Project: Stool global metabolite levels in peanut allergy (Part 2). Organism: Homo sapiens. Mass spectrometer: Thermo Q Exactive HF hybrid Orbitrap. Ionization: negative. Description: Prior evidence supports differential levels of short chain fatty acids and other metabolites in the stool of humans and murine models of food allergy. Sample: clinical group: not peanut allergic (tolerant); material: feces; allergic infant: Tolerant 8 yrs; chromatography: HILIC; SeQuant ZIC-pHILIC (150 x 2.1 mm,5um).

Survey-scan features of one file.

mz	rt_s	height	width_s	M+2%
236.0561	237	1.6e5	33	-
215.1398	237	1.5e5	45	-
137.0601	237	7.5e4	7	-
269.0667	237	7.4e4	38	-
215.9459	237	6.5e4	12	-
233.0930	237	6.1e4	22	-
179.0569	237	6.1e4	5	-
99.0080	237	5.5e4	21	-
164.0205	237	5.4e4	9	-
226.0177	237	4.8e4	22	-
154.0867	238	1.4e5	23	-
151.0047	238	7.9e4	7	-
133.0863	238	7.4e4	30	-
172.6116	238	6.0e4	21	-
126.0008	238	4.5e4	17	-
116.0707	240	5.6e4	15	-
269.1032	240	5.6e4	39	-
166.9569	240	5.2e4	28	-
147.0656	241	1.5e5	18	-
116.0425	241	1.5e5	14	-
106.0401	241	1.5e5	5	-
87.0442	242	1.4e5	20	-
201.0764	242	1.1e5	30	-
206.0819	242	1.1e5	7	-
453.3222	242	7.5e4	42	-
93.0179	242	5.4e4	13	-
111.0192	242	5.3e4	17	-
91.0052	242	4.4e4	27	-
143.1071	243	1.8e5	95	-
115.0164	243	8.6e4	19	-
145.0501	243	8.3e4	29	-
147.0446	243	7.7e4	12	-
171.1021	243	7.5e4	18	-
225.0764	243	6.4e4	46	-
132.0480	243	5.3e4	9	-
93.0002	243	4.9e4	17	-
130.0868	245	9.4e4	22	-
159.0657	245	8.9e4	17	-
191.0569	245	7.9e4	29	-
316.1877	245	4.7e4	25	-
247.1181	246	5.1e4	9	-
329.1029	247	2.2e5	26	-
179.0570	247	2.1e5	22	-
154.0868	247	1.3e5	15	-
227.1038	247	9.2e4	21	-
225.0401	247	6.9e4	28	-
211.0831	247	5.9e4	15	-
197.0448	247	4.8e4	9	-
483.3326	247	4.4e4	9	-
129.0914	247	4.4e4	14	-
151.0395	248	2.4e5	16	-
144.9749	248	2.3e5	90	-
99.0442	248	1.6e5	25	-
170.9751	248	1.4e5	12	-
171.1384	248	7.6e4	27	-
74.9896	248	6.2e4	20	-
87.0078	248	5.7e4	11	-
131.0438	249	1.7e5	15	-
106.0400	249	1.1e5	7	-
130.0866	249	8.2e4	18	-
115.0171	249	8.1e4	20	-
111.0190	249	5.4e4	8	-
123.0445	249	4.6e4	10	-
109.0286	251	1.8e5	10	-
223.0609	251	1.1e5	37	-
147.0117	251	5.5e4	5	-
166.0538	252	2.5e5	92	-
169.9912	252	2.1e5	33	-
157.1228	252	1.5e5	60	-
460.0001	252	9.6e4	23	-
458.0030	252	8.3e4	24	-
116.0709	252	7.3e4	14	-
146.0241	252	6.0e4	15	-
173.1006	252	5.9e4	10	-
152.0378	252	5.8e4	15	-
399.0011	252	5.7e4	19	-
90.9703	252	5.0e4	28	-
114.0552	252	4.8e4	43	-
136.0478	253	2.4e5	34	-
132.0482	253	9.0e4	11	-
126.0012	253	8.9e4	16	-
125.0348	253	7.5e4	10	-
403.1400	253	5.3e4	25	-
117.0548	253	5.2e4	4	-
91.0700	253	5.0e4	26	-
88.0395	253	4.8e4	9	-
215.0919	253	4.7e4	9	-
107.0494	254	7.3e4	12	-
171.1020	254	5.3e4	19	-
247.1186	254	4.8e4	6	-
397.0041	256	1.2e5	30	-
109.0287	256	9.6e4	6	-
185.0449	256	8.0e4	42	-
111.0192	256	7.1e4	15	-
253.0715	256	5.9e4	41	-
98.0238	256	5.8e4	20	-
143.0706	256	4.6e4	17	-
395.0072	257	1.3e5	29	-
316.1271	257	1.2e5	54	-
299.1500	257	1.1e5	35	-
158.9245	257	1.1e5	12	-
116.0427	257	1.0e5	9	-
241.0723	257	8.3e4	34	-
114.9355	257	8.0e4	19	-
171.1385	257	7.4e4	36	-
192.0496	257	6.8e4	9	-
80.0107	257	6.0e4	16	-
165.0404	257	6.0e4	46	-
109.0397	257	6.0e4	12	-
184.0612	257	5.9e4	12	-
171.0658	257	5.7e4	11	-
186.1134	257	5.4e4	15	-
235.1087	257	5.3e4	6	-
103.9978	257	5.1e4	9	-
235.1702	257	4.7e4	10	-
132.0482	258	1.1e5	9	-
145.0135	258	9.3e4	13	-
175.0610	258	5.9e4	10	-
199.1085	259	6.9e4	38	-
227.0558	261	1.0e5	32	-
149.0599	261	7.6e4	11	-
116.0710	261	7.3e4	14	-
101.0722	261	4.8e4	5	-
255.0885	262	1.7e5	30	-
115.0756	263	1.5e5	29	-
92.0207	263	6.8e4	6	-
94.0290	263	5.1e4	17	-
100.8190	265	8.7e4	18	-
101.3014	265	8.6e4	35	-
135.0726	265	5.9e4	26	-
227.1033	266	9.3e4	68	-
101.0424	267	2.4e5	6	-
162.9022	267	9.1e4	12	-
96.9689	267	6.0e4	59	-
116.9336	267	5.4e4	14	-
201.0401	267	4.6e4	16	-
127.0758	267	4.5e4	6	-
101.0236	268	6.5e4	11	-
164.8996	268	6.0e4	10	-
109.0398	268	5.7e4	13	-
107.0494	268	4.6e4	16	-
171.0658	268	4.6e4	25	-
161.0448	268	4.5e4	26	-
241.1191	269	1.5e5	54	-
85.0286	269	7.3e4	19	-
132.0482	269	6.6e4	10	-
145.0137	269	6.5e4	10	-
169.0614	269	5.0e4	20	-
227.1398	271	1.8e5	118	-
210.0767	271	7.0e4	52	-
130.0866	271	6.6e4	10	-
295.1187	271	6.3e4	44	-
162.9025	271	6.2e4	9	-
248.0926	271	6.0e4	44	-
133.0863	271	5.7e4	36	-
194.0453	271	5.6e4	25	-
290.1357	271	5.4e4	6	-
322.1488	271	5.3e4	32	-
182.0456	271	4.8e4	23	-
126.0013	271	4.7e4	12	-
113.0348	272	7.7e4	9	-
199.0802	272	7.6e4	47	-
111.0192	272	7.2e4	16	-
191.0569	272	6.9e4	17	-
381.2280	272	5.4e4	29	-
107.0354	272	4.9e4	10	-
138.0190	273	2.2e5	26	-
92.0578	274	5.2e4	5	-
215.1402	274	5.0e4	11	-
117.0321	276	1.8e5	20	-
123.9014	276	1.4e5	18	-
144.0449	276	1.0e5	15	-
113.0348	276	5.8e4	7	-
93.0003	276	4.7e4	21	-
173.0451	277	3.0e5	34	-
116.9338	277	1.6e5	7	-
123.9011	277	1.3e5	10	-
149.0602	277	6.8e4	18	-
269.0456	277	6.5e4	25	-
243.0295	277	4.9e4	20	-
137.0237	278	2.4e5	15	-
189.0300	278	1.4e5	29	-
187.0608	278	1.1e5	27	-
262.0697	278	8.8e4	49	-
111.0192	278	8.5e4	11	-
151.0395	278	6.2e4	14	-
113.0235	278	5.1e4	20	-
194.8688	278	5.0e4	12	-
186.0769	278	4.9e4	11	-
166.9571	278	4.9e4	5	-
125.8984	278	4.8e4	13	-
174.0226	278	4.8e4	14	-
189.0303	279	1.3e5	31	-
145.0502	279	7.7e4	10	-
196.8663	279	5.3e4	11	-
225.0875	279	4.7e4	34	-
101.0410	281	3.0e5	6	-
144.0660	281	1.5e5	7	-
115.0757	281	1.2e5	17	-
150.0306	281	1.1e5	9	-
